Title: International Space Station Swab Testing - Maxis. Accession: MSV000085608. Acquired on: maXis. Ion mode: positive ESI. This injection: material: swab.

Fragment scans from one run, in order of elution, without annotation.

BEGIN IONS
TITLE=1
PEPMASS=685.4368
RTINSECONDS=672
313.197 1
351.224 1
380.243 1
447.292 1
467.312 1
496.328 1
505.343 1
685.436 100
END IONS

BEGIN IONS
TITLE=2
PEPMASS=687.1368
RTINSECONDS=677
99.080 3
190.973 3
253.105 2
337.102 2
438.279 2
438.795 3
447.296 3
467.306 3
505.343 3
621.413 2
679.463 2
685.438 53
687.137 100
END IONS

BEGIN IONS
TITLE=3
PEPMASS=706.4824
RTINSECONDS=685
216.921 7
295.153 5
365.137 19
380.248 8
612.407 5
706.486 100
END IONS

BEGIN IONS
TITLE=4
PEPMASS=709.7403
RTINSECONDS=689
365.132 9
366.138 7
706.150 72
706.483 100
706.600 5
706.815 97
707.151 47
707.489 21
707.755 5
709.736 23
END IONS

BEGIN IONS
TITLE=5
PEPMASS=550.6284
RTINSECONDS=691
148.987 5
175.036 5
176.035 5
176.066 5
191.070 5
204.062 4
216.925 5
417.221 6
550.630 100
END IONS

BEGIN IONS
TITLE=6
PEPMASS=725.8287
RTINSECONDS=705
137.060 6
216.924 9
226.949 12
277.143 7
313.204 7
329.162 5
686.441 13
725.831 100
END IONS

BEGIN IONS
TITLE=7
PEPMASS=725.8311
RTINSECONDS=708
158.965 4
216.917 4
226.952 7
496.327 4
582.374 4
680.469 4
685.432 4
686.435 4
709.736 5
725.831 100
END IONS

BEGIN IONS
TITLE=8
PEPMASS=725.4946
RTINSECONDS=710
118.972 3
132.984 3
158.964 5
175.037 4
226.953 4
233.043 3
525.362 3
685.433 5
725.497 100
END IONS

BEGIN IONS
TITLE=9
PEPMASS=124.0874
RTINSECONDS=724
79.055 9
80.059 4
106.066 14
107.073 21
108.076 5
120.083 12
121.088 39
122.097 100
124.086 6
END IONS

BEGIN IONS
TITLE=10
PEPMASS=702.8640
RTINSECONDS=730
90.977 7
158.964 30
216.922 3
218.920 3
226.951 100
227.957 2
280.894 5
294.939 4
296.866 4
362.928 15
430.916 5
643.999 3
END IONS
